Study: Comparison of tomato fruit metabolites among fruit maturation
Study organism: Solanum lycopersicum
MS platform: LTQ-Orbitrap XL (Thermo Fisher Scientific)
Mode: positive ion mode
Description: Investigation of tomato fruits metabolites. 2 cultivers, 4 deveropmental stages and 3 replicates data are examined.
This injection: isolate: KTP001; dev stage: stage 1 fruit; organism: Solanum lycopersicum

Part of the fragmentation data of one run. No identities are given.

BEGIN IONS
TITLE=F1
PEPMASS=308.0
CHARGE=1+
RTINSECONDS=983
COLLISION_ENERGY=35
174.8 45
201.9 157
207.9 33
209.0 70
243.9 581
245.0 108
263.2 18
265.8 408
266.8 21
272.0 18
279.9 999
289.9 73
290.9 28
308.0 660
END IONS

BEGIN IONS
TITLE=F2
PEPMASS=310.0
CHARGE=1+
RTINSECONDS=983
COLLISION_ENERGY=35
114.0 48
174.8 19
201.9 42
203.9 97
208.0 38
209.2 30
243.9 169
245.9 329
247.0 45
267.8 389
281.9 999
291.5 20
292.1 72
309.9 557
END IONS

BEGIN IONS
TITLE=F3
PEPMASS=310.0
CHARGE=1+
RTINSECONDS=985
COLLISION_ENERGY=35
113.9 56
202.0 45
203.9 108
208.1 26
209.9 18
211.0 25
244.0 151
245.1 33
246.0 324
246.9 45
267.9 386
281.9 999
292.0 51
310.0 535
END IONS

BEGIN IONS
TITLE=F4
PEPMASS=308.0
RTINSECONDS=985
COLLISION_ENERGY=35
174.9 27
180.0 28
202.0 166
208.0 63
209.0 49
243.9 607
244.9 66
265.8 379
266.9 23
279.9 999
281.0 29
290.2 80
291.1 27
308.0 666
END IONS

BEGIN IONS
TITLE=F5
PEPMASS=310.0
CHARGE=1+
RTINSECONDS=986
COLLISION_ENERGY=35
114.0 34
202.0 42
203.9 111
207.9 39
209.1 25
210.0 30
243.9 166
245.0 30
246.0 316
247.1 45
267.8 399
281.9 999
292.0 63
309.9 570
END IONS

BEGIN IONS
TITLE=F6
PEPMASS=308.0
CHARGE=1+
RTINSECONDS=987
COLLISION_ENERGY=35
175.0 34
180.0 22
201.9 163
208.0 53
208.9 29
244.0 593
245.0 79
262.9 22
265.8 347
279.9 999
281.0 34
290.0 90
291.0 34
307.9 646
END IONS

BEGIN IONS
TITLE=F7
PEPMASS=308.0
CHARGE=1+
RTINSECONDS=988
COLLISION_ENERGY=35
174.9 34
180.1 24
201.9 131
208.0 52
209.1 39
222.9 23
244.0 584
244.9 115
265.8 439
279.9 999
280.7 24
290.1 89
291.0 39
307.9 635
END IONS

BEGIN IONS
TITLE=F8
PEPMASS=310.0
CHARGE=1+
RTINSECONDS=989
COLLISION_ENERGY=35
113.9 51
202.0 40
203.9 126
210.2 35
243.9 237
245.3 45
245.9 361
246.9 60
265.0 29
267.9 440
268.9 29
281.9 999
292.1 62
310.0 683
END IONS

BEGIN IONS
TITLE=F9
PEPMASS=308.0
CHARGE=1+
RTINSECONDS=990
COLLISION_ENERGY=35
174.9 31
202.0 173
208.0 46
209.0 43
244.0 592
245.1 98
265.8 381
266.9 27
271.8 22
279.9 999
280.9 40
290.1 103
291.1 20
307.9 675
END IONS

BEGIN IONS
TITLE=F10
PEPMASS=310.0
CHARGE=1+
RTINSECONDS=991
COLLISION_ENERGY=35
113.9 41
201.9 43
203.9 106
208.0 32
208.9 30
210.0 20
243.9 175
244.9 26
246.0 372
247.0 46
267.9 412
281.9 999
292.2 78
309.9 548
END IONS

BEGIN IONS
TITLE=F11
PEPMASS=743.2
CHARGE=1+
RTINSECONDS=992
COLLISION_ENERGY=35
279.0 13
303.0 999
345.0 15
435.0 39
448.9 57
464.4 16
465.1 151
581.1 10
597.1 90
610.4 48
611.0 230
END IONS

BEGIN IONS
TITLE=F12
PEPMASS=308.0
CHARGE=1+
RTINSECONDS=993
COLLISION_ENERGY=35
174.9 27
201.9 177
208.0 65
209.0 40
243.9 679
245.0 87
262.9 20
265.9 426
271.4 18
279.9 999
281.0 38
290.0 90
291.1 41
307.9 705
END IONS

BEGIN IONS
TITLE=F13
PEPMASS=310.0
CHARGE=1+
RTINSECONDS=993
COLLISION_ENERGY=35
113.9 51
201.9 58
203.9 135
208.0 22
209.0 41
243.9 157
245.9 398
246.9 52
265.1 23
267.8 429
281.9 999
292.1 86
293.0 26
309.9 591
END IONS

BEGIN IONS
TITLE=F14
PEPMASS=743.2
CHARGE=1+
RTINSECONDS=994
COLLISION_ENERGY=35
279.0 13
303.0 999
345.0 12
435.1 50
448.9 52
464.9 153
579.1 11
581.0 23
596.9 86
610.9 274
END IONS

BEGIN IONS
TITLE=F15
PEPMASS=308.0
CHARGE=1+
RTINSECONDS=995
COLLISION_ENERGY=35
174.9 38
201.8 179
208.0 31
209.0 62
222.8 22
244.0 599
245.1 111
262.0 22
266.0 486
279.9 999
281.0 26
289.9 124
290.9 54
308.0 682
END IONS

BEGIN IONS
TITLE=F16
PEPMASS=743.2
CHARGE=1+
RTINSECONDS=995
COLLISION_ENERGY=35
302.9 999
304.0 963
435.3 65
436.2 205
448.5 108
449.7 63
464.9 107
466.1 197
580.2 67
581.8 67
597.9 261
610.6 80
611.8 400
624.2 56
END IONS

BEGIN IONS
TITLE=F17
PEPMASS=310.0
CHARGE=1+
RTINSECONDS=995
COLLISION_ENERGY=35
113.9 47
176.8 28
201.9 46
203.9 76
208.1 24
209.0 24
243.9 197
246.0 411
247.1 52
267.8 427
281.9 999
292.1 64
293.1 19
309.9 584
END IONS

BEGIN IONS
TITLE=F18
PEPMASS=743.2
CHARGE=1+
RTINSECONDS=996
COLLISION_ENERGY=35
279.1 10
303.0 999
345.0 12
435.1 63
449.0 39
465.0 161
579.0 12
581.1 17
596.9 101
610.8 295
END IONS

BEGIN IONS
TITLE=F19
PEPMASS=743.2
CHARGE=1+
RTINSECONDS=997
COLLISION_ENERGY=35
303.1 999
304.0 682
435.0 42
436.0 36
448.7 48
450.0 70
465.0 144
466.1 117
490.3 31
582.0 59
597.5 127
598.2 100
610.9 77
612.0 370
END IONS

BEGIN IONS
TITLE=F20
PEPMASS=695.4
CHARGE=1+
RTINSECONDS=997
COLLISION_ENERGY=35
221.0 64
222.1 741
236.0 44
293.1 999
294.1 91
457.2 341
474.2 592
475.3 65
513.2 154
531.3 675
532.3 113
677.6 211
678.3 337
679.4 105
END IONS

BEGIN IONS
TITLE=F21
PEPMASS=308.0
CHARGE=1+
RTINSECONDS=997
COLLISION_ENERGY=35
174.8 40
201.9 136
208.0 49
209.0 49
237.9 19
243.9 516
245.0 75
263.1 20
265.8 398
267.0 17
279.9 999
290.2 90
291.1 16
308.0 609
END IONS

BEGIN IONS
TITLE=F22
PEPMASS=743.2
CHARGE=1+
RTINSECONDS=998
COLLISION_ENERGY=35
279.1 13
303.0 999
345.1 12
435.0 62
449.0 46
464.9 161
581.1 19
596.4 12
597.1 71
610.8 269
END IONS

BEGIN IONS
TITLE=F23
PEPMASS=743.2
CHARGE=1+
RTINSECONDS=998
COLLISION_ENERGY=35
303.0 999
304.0 859
435.0 52
436.0 95
449.1 31
450.0 38
464.9 124
466.0 300
580.3 23
582.2 40
596.9 51
598.1 240
610.9 133
612.0 477
END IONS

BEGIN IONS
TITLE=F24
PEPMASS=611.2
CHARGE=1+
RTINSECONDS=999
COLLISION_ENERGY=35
195.0 156
303.0 692
369.2 113
397.2 492
398.2 988
399.2 367
436.1 93
437.2 159
448.2 482
449.1 999
450.2 414
464.9 158
578.1 249
579.2 166
END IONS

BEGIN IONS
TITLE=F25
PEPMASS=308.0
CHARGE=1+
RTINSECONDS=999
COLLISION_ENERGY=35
175.0 25
178.9 19
201.9 172
208.0 35
209.0 84
222.9 22
244.0 632
245.0 90
263.0 19
265.8 434
279.9 999
290.1 115
291.0 29
307.9 674
END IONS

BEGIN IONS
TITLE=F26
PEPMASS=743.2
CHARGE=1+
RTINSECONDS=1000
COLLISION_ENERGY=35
279.0 12
303.1 999
345.1 13
435.0 60
449.0 39
465.0 143
477.0 13
581.0 20
597.0 94
610.8 293
END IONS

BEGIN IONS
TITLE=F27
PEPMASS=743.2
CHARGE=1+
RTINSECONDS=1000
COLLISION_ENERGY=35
303.0 999
304.1 895
435.0 55
436.1 83
448.9 43
449.9 65
464.9 107
465.9 200
580.4 41
582.2 42
597.5 84
598.2 81
610.7 76
611.9 366
END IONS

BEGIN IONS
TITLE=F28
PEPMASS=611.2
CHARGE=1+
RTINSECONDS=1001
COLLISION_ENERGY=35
195.0 117
303.1 227
366.2 78
397.2 372
398.2 866
399.1 219
436.3 81
437.1 124
448.2 390
449.1 999
450.2 231
465.1 80
578.2 297
579.3 105
END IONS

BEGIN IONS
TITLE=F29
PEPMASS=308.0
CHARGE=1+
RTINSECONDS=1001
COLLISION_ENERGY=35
174.9 20
179.1 24
179.9 22
201.8 144
208.0 57
209.0 22
243.9 571
245.0 91
265.8 434
273.0 21
279.9 999
290.2 77
291.0 44
308.0 658
END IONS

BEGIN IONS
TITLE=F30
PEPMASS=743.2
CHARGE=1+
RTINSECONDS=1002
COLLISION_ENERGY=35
279.0 13
302.9 999
345.1 11
435.0 54
449.1 44
464.9 155
579.0 14
580.7 15
596.2 11
597.0 89
610.3 33
610.9 245
END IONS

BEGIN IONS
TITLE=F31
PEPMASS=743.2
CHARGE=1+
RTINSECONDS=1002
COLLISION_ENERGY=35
303.0 999
304.1 816
435.2 100
436.0 104
446.9 61
465.0 123
465.9 163
478.0 85
579.9 51
581.6 92
597.7 196
611.1 156
612.0 311
636.1 60
END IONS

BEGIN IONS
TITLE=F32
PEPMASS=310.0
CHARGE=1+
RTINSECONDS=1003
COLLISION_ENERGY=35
113.9 39
174.8 20
201.9 36
204.0 112
208.0 22
209.1 21
210.9 25
244.0 161
245.9 364
247.0 46
267.8 402
281.9 999
292.1 50
309.9 537
END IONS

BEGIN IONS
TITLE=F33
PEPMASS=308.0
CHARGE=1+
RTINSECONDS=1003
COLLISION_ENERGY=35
174.8 31
180.0 46
201.9 149
207.9 57
209.0 62
222.9 24
243.9 535
244.9 85
265.8 402
279.9 999
281.0 21
290.1 103
291.1 35
307.9 599
END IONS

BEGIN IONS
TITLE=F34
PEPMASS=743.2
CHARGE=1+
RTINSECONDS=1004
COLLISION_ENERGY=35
303.0 999
345.1 13
435.1 57
448.8 44
465.0 153
579.1 16
581.0 17
596.5 22
597.2 65
610.2 26
610.8 300
END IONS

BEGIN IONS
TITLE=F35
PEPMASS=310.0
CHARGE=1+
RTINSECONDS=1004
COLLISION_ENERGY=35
113.9 36
201.8 36
203.9 118
208.0 29
209.0 33
243.9 162
244.9 33
246.0 315
247.0 49
265.0 29
267.9 381
282.0 999
292.1 72
309.9 565
END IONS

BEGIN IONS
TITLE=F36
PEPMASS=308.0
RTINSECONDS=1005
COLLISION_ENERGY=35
174.8 26
180.0 21
201.9 168
208.0 38
209.1 44
244.0 541
245.0 93
265.8 420
273.0 32
279.9 999
289.4 30
290.1 97
291.0 63
307.9 635
END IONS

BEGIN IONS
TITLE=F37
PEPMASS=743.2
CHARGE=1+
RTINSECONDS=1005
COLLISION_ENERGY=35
302.9 939
303.9 999
436.1 107
448.8 44
450.0 54
464.5 59
465.2 86
465.8 174
580.0 88
598.0 156
610.9 58
612.0 568
721.0 69
725.9 46
END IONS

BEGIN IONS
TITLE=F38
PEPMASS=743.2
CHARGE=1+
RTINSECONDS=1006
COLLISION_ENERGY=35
303.0 999
434.9 64
448.9 33
464.9 172
579.2 11
580.9 17
597.0 97
610.9 284
END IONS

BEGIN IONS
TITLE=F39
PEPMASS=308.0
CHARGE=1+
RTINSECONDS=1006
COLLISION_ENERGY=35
174.9 17
179.6 35
201.9 165
207.9 35
209.0 47
243.9 557
244.9 99
265.9 393
273.0 17
279.9 999
281.0 28
289.9 133
290.9 49
308.0 653
END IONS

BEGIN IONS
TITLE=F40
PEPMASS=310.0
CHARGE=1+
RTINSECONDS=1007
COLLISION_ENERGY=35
113.9 45
201.9 42
203.8 113
208.0 25
209.0 22
211.0 23
244.0 150
245.3 33
245.9 381
247.0 47
267.8 345
281.8 999
292.1 57
309.9 632
END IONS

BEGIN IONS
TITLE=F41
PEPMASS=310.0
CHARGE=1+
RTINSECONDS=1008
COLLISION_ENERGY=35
114.0 50
176.9 29
201.9 57
203.9 101
208.9 22
244.0 179
245.1 41
246.0 373
247.0 46
264.0 18
267.9 449
282.0 999
292.1 59
310.0 645
END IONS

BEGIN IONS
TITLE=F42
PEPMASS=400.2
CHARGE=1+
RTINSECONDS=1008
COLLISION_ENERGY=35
220.2 20
238.1 999
END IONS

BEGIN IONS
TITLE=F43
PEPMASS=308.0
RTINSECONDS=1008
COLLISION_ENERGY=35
201.9 135
207.9 41
209.0 46
222.8 24
237.9 25
244.0 526
245.0 72
265.8 365
272.4 24
279.9 999
289.0 23
290.0 86
291.1 30
308.0 586
END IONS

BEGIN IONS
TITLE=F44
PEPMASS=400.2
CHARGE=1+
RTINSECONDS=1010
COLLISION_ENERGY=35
220.2 18
238.1 999
END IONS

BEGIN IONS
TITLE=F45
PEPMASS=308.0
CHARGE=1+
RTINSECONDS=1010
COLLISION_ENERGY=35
174.9 31
201.9 147
207.8 33
209.0 67
238.0 20
244.0 618
245.1 95
265.8 453
267.0 18
279.9 999
281.0 36
290.1 111
291.0 33
307.9 584
END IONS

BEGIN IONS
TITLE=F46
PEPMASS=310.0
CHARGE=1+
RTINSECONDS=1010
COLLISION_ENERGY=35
114.0 40
177.0 35
201.9 52
203.9 121
208.0 27
208.9 29
243.9 179
245.1 29
246.0 366
246.9 66
267.9 408
281.9 999
292.1 50
309.9 583
END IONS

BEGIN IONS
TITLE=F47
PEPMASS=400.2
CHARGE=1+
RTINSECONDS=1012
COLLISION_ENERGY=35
220.1 19
238.1 999
END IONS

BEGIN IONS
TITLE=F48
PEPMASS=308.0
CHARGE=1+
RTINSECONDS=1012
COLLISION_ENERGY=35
174.9 36
179.9 25
201.9 153
209.1 33
222.7 24
243.9 579
245.0 130
262.8 31
265.8 417
279.9 999
281.0 29
290.0 160
290.9 33
307.9 670
END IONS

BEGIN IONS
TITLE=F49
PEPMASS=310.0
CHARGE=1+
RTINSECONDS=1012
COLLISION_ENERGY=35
113.8 48
176.9 17
201.9 48
203.9 91
207.9 33
209.0 23
243.9 168
245.3 55
245.9 364
247.0 54
267.9 452
281.9 999
292.1 52
309.9 650
END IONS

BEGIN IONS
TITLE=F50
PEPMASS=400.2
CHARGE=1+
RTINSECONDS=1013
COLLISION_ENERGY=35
220.2 19
238.1 999
END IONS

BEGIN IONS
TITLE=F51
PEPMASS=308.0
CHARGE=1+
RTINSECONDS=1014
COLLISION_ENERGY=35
175.0 34
180.0 23
201.9 176
208.1 55
209.0 59
223.0 15
243.9 543
245.0 110
266.0 424
267.0 20
279.9 999
290.1 65
291.2 25
308.0 547
END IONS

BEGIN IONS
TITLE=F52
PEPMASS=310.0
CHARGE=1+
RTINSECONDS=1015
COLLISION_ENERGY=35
114.0 42
202.0 49
203.9 98
208.1 20
208.9 39
243.9 168
245.9 330
247.0 40
252.0 21
265.0 32
267.9 439
281.9 999
292.0 53
309.9 615
END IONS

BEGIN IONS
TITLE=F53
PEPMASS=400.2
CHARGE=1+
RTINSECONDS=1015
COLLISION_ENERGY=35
220.1 18
238.1 999
END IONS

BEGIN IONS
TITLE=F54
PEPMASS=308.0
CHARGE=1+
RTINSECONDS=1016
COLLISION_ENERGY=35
174.9 38
178.9 21
201.9 187
208.0 49
209.1 42
223.0 26
243.9 570
245.0 111
263.2 24
265.8 455
279.9 999
289.9 107
291.0 42
307.9 646
END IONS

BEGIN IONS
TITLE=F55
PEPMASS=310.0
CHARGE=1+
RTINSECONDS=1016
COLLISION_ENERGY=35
113.9 52
201.9 46
203.9 97
208.1 32
208.9 35
244.1 166
245.2 37
246.0 361
247.0 46
267.9 360
268.9 23
281.9 999
291.9 59
309.9 575
END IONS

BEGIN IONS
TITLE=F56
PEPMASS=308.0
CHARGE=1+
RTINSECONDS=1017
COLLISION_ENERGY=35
174.9 42
179.0 21
201.9 161
208.0 38
209.1 45
237.9 18
243.9 570
245.0 105
265.8 459
279.9 999
281.1 29
290.1 94
291.0 31
308.0 679
END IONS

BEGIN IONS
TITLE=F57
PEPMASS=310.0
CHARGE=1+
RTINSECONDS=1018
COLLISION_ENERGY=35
114.0 52
177.0 17
201.9 45
203.9 76
243.9 193
245.0 18
245.9 380
246.8 41
265.3 20
267.8 335
268.9 28
281.9 999
292.1 56
310.0 510
END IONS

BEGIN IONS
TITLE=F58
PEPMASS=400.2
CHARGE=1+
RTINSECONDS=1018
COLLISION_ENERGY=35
220.2 20
238.0 999
END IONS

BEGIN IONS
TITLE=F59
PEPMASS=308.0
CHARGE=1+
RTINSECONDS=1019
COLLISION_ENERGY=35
174.9 55
179.9 17
201.9 197
208.0 56
209.0 47
244.0 647
245.0 91
265.8 417
279.9 999
281.0 23
289.1 21
290.1 89
291.1 27
307.9 681
END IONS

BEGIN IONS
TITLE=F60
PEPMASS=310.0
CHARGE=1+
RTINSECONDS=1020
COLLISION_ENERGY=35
113.9 41
201.9 47
203.9 66
208.0 33
239.8 21
243.9 148
245.2 30
246.0 351
247.0 40
267.9 410
274.1 21
281.9 999
292.1 46
309.9 595
END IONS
